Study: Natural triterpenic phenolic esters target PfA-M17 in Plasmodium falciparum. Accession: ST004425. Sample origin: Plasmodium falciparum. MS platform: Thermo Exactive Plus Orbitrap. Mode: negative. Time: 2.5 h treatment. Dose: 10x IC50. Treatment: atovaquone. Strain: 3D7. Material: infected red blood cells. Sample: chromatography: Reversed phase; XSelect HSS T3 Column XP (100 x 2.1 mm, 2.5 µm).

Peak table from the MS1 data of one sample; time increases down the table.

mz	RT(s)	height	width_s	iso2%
325.113	505	1.8e6	11	-
223.019	506	2.5e6	37	-
89.024	506	2.2e6	26	-
154.927	508	1.6e6	22	-
160.998	509	1.2e6	62	-
127.001	510	1.4e6	35	-
116.972	511	1.9e6	8	-
162.995	511	4.1e5	61	-
171.026	515	9.4e5	61	-
127.001	518	1.5e6	24	-
217.002	519	2.0e6	71	-
305.021	519	4.8e5	30	-
171.005	521	4.6e5	13	-
299.004	524	3.7e5	31	-
223.019	525	3.7e6	27	2
130.050	527	1.4e6	6	-
156.990	527	1.2e6	48	-
201.024	527	1.0e6	71	-
158.081	527	5.5e5	48	-
276.216	527	4.1e5	35	-
155.001	527	1.2e6	34	-
216.159	527	6.2e5	50	-
259.021	528	1.3e6	12	-
169.047	529	9.7e5	30	-
99.006	529	8.5e5	31	-
142.019	531	1.0e6	65	-
113.021	531	3.9e5	26	-
185.042	531	2.9e6	34	-
181.008	531	1.0e6	28	-
235.117	531	8.0e5	40	-
219.086	532	2.4e6	37	-
159.065	532	1.0e6	38	-
230.175	532	4.5e5	34	-
200.164	532	2.0e6	18	-
158.118	533	2.5e6	27	-
214.180	533	2.1e6	16	-
89.024	533	1.6e6	3	-
155.032	533	5.9e5	30	-
289.031	533	5.4e5	21	-
146.965	535	3.8e6	2	-
97.965	535	7.8e5	3	-
119.946	536	6.8e5	5	-
181.946	536	4.6e5	13	-
143.991	537	3.0e6	7	2
124.983	537	2.9e6	2	-
188.016	537	1.3e6	12	-
159.964	540	5.9e5	9	-
155.009	541	2.0e6	8	1
103.039	543	3.8e6	4	-
143.991	543	2.9e6	5	-
225.993	543	3.9e5	11	-
158.118	544	1.8e6	4	-
249.054	547	1.3e6	7	13
160.998	549	4.8e5	17	-
223.019	549	3.1e6	19	2
96.969	549	3.0e6	7	-
185.042	549	2.8e6	21	-
219.086	549	2.5e6	28	2
178.972	549	1.4e6	18	-
181.008	549	1.1e6	18	7
194.094	549	9.9e5	20	33
99.006	549	9.7e5	20	-
211.073	549	8.0e5	20	36
195.042	549	7.9e5	18	32
116.972	549	7.2e5	17	-
171.026	549	6.3e5	20	-
158.118	550	3.8e6	10	-
127.001	550	1.2e6	21	-
159.065	550	1.1e6	29	-
96.969	550	2.9e6	4	-
121.031	550	4.7e5	31	-
229.010	554	3.9e5	12	-
184.000	555	2.6e6	15	-
155.032	555	7.1e5	21	-
205.982	555	4.7e5	12	-
305.021	555	3.9e5	18	-
87.008	556	1.5e6	7	-
169.011	559	9.0e5	8	-
113.021	559	5.6e5	20	-
87.008	559	2.3e6	5	-
322.043	561	4.8e5	10	-
115.039	565	1.1e6	11	-
662.600	566	8.6e5	8	-
540.051	566	4.5e5	8	-
100.040	567	1.3e6	7	-
308.124	573	7.2e5	7	-
200.165	576	2.4e6	48	-
158.118	582	3.7e6	4	-
185.042	588	1.7e6	6	-
158.118	589	3.8e6	4	-
158.118	590	3.9e6	19	-
217.002	591	1.4e6	4	-
161.045	593	5.8e5	7	-
218.138	593	2.9e6	16	-
259.021	594	4.5e5	18	-
217.002	599	1.4e6	13	-
200.165	600	2.5e6	9	-
185.042	602	1.4e6	4	-
145.050	603	1.4e6	3	-
230.175	605	1.3e6	40	-
145.050	606	2.0e6	3	-
227.052	606	3.9e5	8	-
230.175	609	1.3e6	4	-
185.042	609	1.5e6	9	-
218.138	610	2.4e6	8	-
217.002	610	1.5e6	8	-
168.990	610	1.5e6	15	-
250.993	610	3.7e5	15	-
200.165	616	2.8e6	16	-
218.138	617	2.3e6	8	-
217.002	620	1.5e6	8	-
218.138	623	2.3e6	5	-
217.002	623	1.6e6	5	-
214.175	626	4.4e5	3	-
217.001	627	1.6e6	4	-
245.113	627	8.5e5	8	-
218.138	630	2.3e6	5	-
230.175	630	1.7e6	21	-
185.042	630	1.5e6	14	-
223.019	632	2.0e6	4	-
217.001	632	1.7e6	8	-
230.175	632	1.8e6	4	-
282.167	632	4.4e5	150	-
200.165	637	3.5e6	55	-
218.138	637	2.4e6	8	-
214.175	637	6.7e5	22	-
143.034	640	4.9e5	6	-
218.138	640	2.4e6	2	-
185.042	644	1.7e6	90	-
217.001	644	1.8e6	8	-
218.138	645	2.5e6	5	-
223.019	645	2.1e6	13	-
429.368	651	7.3e5	47	-
242.175	651	9.3e5	71	-
298.162	652	4.8e5	109	-
217.001	654	1.9e6	11	-
310.168	657	9.6e5	100	-
219.086	658	1.1e6	2	-
275.201	658	1.0e6	72	-
390.284	658	9.8e5	60	-
123.021	658	4.7e5	66	-
218.138	659	3.1e6	11	-
216.186	659	4.1e5	64	-
313.079	661	7.6e5	9	-
254.175	663	3.7e5	40	-
177.076	663	3.7e6	20	-
218.138	663	3.5e6	4	-
232.118	663	3.0e6	21	-
223.019	665	2.2e6	24	-
217.002	665	1.9e6	6	-
274.201	665	1.0e6	106	-
373.305	665	9.9e5	58	-
201.024	665	9.6e5	161	17
387.285	665	7.0e5	62	-
214.176	665	6.3e5	9	-
260.113	665	5.1e5	56	-
209.058	666	1.4e6	10	-
209.058	668	1.6e6	2	-
217.002	669	1.8e6	36	-
232.118	669	3.5e6	6	-
209.058	671	1.7e6	4	-
388.269	671	1.5e6	47	-
195.032	675	5.3e5	6	-
213.037	675	4.4e5	40	-
232.118	676	3.9e6	6	-
369.020	676	4.6e5	7	-
362.049	677	2.8e6	6	-
223.019	682	2.1e6	40	-
216.159	683	1.9e6	57	-
117.055	683	1.0e6	11	-
199.058	683	3.9e5	14	-
235.117	684	1.1e6	203	-
173.101	687	5.3e5	4	-
211.055	689	8.1e5	51	-
262.128	690	1.2e6	49	-
173.128	691	7.7e5	138	-
235.106	691	3.7e5	46	-
202.107	692	5.8e5	52	-
209.058	693	2.4e6	41	-
219.086	693	2.0e6	83	-
208.074	693	5.4e5	76	-
277.128	699	6.9e5	57	-
200.165	701	3.8e6	32	-
173.100	701	7.5e5	16	-
241.068	701	4.9e5	6	-
159.065	702	2.6e6	7	-
129.055	704	2.7e6	7	-
339.038	704	1.7e6	8	4
237.090	704	4.7e5	8	13
158.024	705	1.9e6	8	-
211.058	705	4.1e5	7	-
218.102	705	1.1e6	3	-
122.024	708	7.6e5	5	-
389.300	711	4.4e5	48	-
183.026	712	3.8e5	19	-
114.092	713	1.0e6	52	-
219.142	714	8.3e5	93	-
197.078	716	2.3e6	6	-
245.033	718	3.7e5	45	-
116.928	719	1.6e6	23	-
130.943	719	1.5e6	19	-
261.133	720	3.2e6	71	-
251.050	720	1.3e6	38	-
173.100	720	8.0e5	65	-
352.157	720	7.1e5	9	-
199.000	720	4.9e5	6	-
346.054	722	3.1e6	6	-
172.900	723	1.4e6	9	-
174.898	723	1.4e6	10	-
209.040	724	4.7e5	34	-
279.081	725	7.2e5	33	-
246.133	725	4.0e5	109	-
244.190	726	3.1e6	20	-
217.107	726	1.3e6	193	-
260.149	726	1.3e6	71	-
488.234	727	9.1e5	5	-
181.071	731	5.2e5	207	-
171.065	731	5.2e5	45	-
234.133	732	2.5e6	70	-
215.183	733	2.3e6	8	-
121.029	733	8.6e5	6	-
185.021	733	4.0e5	55	-
174.112	736	9.3e5	128	-
114.092	736	1.1e6	17	-
270.170	736	7.3e5	451	-
343.039	739	4.3e5	5	-
246.170	740	3.6e6	34	-
141.055	740	1.2e6	9	-
262.164	740	1.4e6	47	-
276.216	740	5.8e5	212	-
263.148	741	1.1e6	61	-
247.117	741	4.1e5	62	-
149.062	743	6.2e5	47	-
294.253	743	5.3e5	23	-
259.021	744	5.3e5	6	-
213.037	747	1.0e6	5	-
332.145	747	7.2e5	6	-
124.985	747	3.8e5	6	-
185.006	747	9.8e5	5	-
207.013	747	5.6e5	4	-
248.031	750	9.9e5	6	-
117.019	751	1.3e6	2	-
289.212	751	2.4e6	74	-
317.243	751	7.0e5	50	-
245.138	751	6.8e5	63	-
192.095	753	1.8e6	5	-
161.081	754	3.9e5	23	-
118.022	755	3.3e6	3	-
139.000	755	4.1e5	5	-
199.021	755	2.0e6	5	-
227.052	755	1.1e6	5	-
257.027	755	6.0e5	3	-
221.003	755	4.4e5	6	-
118.022	756	3.2e6	3	-
372.139	756	6.8e5	6	-
117.021	757	9.0e5	5	5
229.191	760	2.2e6	58	-
138.055	761	1.5e6	5	-
244.190	761	3.0e6	27	-
182.045	761	7.6e5	5	-
332.206	764	4.5e5	33	-
247.128	764	4.0e5	26	-
247.056	766	1.8e6	6	-
158.081	766	5.7e5	105	-
171.065	766	4.9e5	18	-
245.113	766	3.8e5	6	-
200.164	766	1.9e6	23	-
143.070	766	7.5e5	18	-
304.077	766	5.2e5	6	-
177.076	768	3.1e6	32	-
215.183	768	2.9e6	32	-
343.258	768	5.2e5	9	-
226.144	768	9.5e5	241	-
193.095	768	5.3e5	19	-
273.094	768	3.8e5	17	-
275.087	769	1.9e6	7	-
212.128	770	7.0e5	9	-
261.071	770	1.6e6	9	-
191.096	771	4.3e5	4	-
214.107	771	4.0e5	32	-
290.159	773	5.8e5	113	-
345.274	773	4.4e5	161	-
310.198	773	6.0e5	15	-
268.190	773	5.3e5	22	-
304.175	774	2.1e6	66	-
280.130	774	7.1e5	23	-
115.039	774	6.4e5	21	-
474.233	774	4.0e5	6	-
247.056	776	2.4e6	6	-
229.045	776	3.9e5	6	-
269.038	776	3.8e5	6	-
141.055	777	1.6e6	13	-
262.128	777	1.3e6	22	-
300.216	777	4.6e5	16	-
229.199	777	2.8e6	26	-
132.029	779	1.7e6	2	-
290.213	779	9.9e5	16	-
147.065	779	8.9e5	16	-
174.956	779	5.7e5	17	-
238.084	779	4.6e5	19	-
202.107	779	2.7e6	16	-
156.102	779	1.8e6	25	-
131.034	779	1.7e6	6	-
157.050	779	1.1e6	15	-
483.182	780	1.1e6	5	-
133.033	781	1.9e6	2	-
197.017	781	6.1e5	10	-
257.038	781	1.9e6	9	-
117.055	781	1.5e6	12	-
114.019	781	5.2e5	2	-
285.069	781	4.1e5	9	-
373.059	783	2.7e6	6	3
157.024	783	1.0e6	3	-
115.003	783	1.9e6	7	-
215.183	783	1.1e6	2	-
274.960	783	5.7e5	7	-
158.009	784	3.0e6	6	-
133.033	784	2.6e6	6	-
176.032	784	1.8e6	7	-
549.102	784	6.9e5	5	-
114.019	784	6.5e5	5	-
174.706	784	4.2e5	4	-
352.075	784	3.8e5	6	-
175.031	784	3.1e6	6	-
175.041	784	6.4e5	5	14
175.038	785	2.4e6	6	4
175.018	785	6.1e5	7	-
175.051	785	5.9e5	3	-
175.049	785	4.0e5	6	-
175.032	788	1.1e6	2	-
306.065	788	7.0e5	6	-
145.086	789	2.7e6	13	-
177.076	789	1.8e6	37	-
633.123	789	7.9e5	7	8
145.086	791	3.0e6	6	-
133.013	791	2.9e6	2	-
159.065	791	2.9e6	13	-
117.055	791	1.6e6	11	-
161.045	791	7.4e5	6	-
174.084	791	5.2e5	39	-
218.138	791	3.5e6	12	-
338.065	791	2.4e6	6	5
115.003	792	2.0e6	2	-
141.016	793	3.9e6	6	-
154.086	793	1.1e6	65	-
219.086	793	7.2e5	15	-
174.956	795	1.8e6	6	-
240.159	795	7.5e5	7	-
376.041	795	4.1e5	5	-
259.128	795	1.9e6	6	-
135.018	795	1.1e6	6	-
215.016	795	9.1e5	6	-
274.024	795	6.0e5	5	38
275.020	796	2.3e6	5	-
133.016	798	1.3e6	5	-
219.086	798	6.8e5	3	-
289.220	798	5.6e5	9	-
112.985	798	5.0e5	11	-
141.016	799	3.7e6	8	-
174.956	799	2.7e6	4	-
242.211	800	2.7e6	20	-
302.098	800	3.8e5	6	-
282.206	801	4.9e5	38	-
174.956	802	3.4e6	3	-
172.097	802	3.3e6	27	-
156.102	802	2.4e6	31	-
272.222	802	4.9e5	23	-
219.086	802	8.7e5	15	-
191.087	802	6.8e5	5	-
210.149	803	1.0e6	27	-
173.128	803	6.3e5	36	-
344.243	803	5.3e5	14	-
284.222	803	4.0e5	25	-
141.016	804	3.9e6	12	-
158.118	804	3.8e6	22	-
190.054	804	1.3e6	5	-
129.019	804	2.7e6	7	-
197.078	804	1.4e6	28	-
191.096	804	8.4e5	12	32
273.094	804	4.5e5	10	-
184.097	804	3.8e5	61	-
230.139	805	4.4e5	22	-
383.190	806	3.7e5	7	-
129.019	807	3.0e6	5	-
187.097	807	1.4e6	7	-
302.196	808	7.5e5	37	-
218.138	808	3.8e6	15	-
274.165	808	3.7e6	36	-
145.050	808	1.5e6	7	-
174.040	808	8.8e5	5	-
214.144	808	8.0e5	27	-
268.131	808	6.2e5	29	-
275.087	809	3.4e6	5	-
286.165	809	9.2e5	24	-
185.081	809	5.2e5	14	-
143.071	810	3.9e6	6	-
243.061	810	4.9e5	5	-
235.117	810	6.6e5	39	-
275.149	810	4.9e5	147	-
219.123	810	4.0e5	48	-
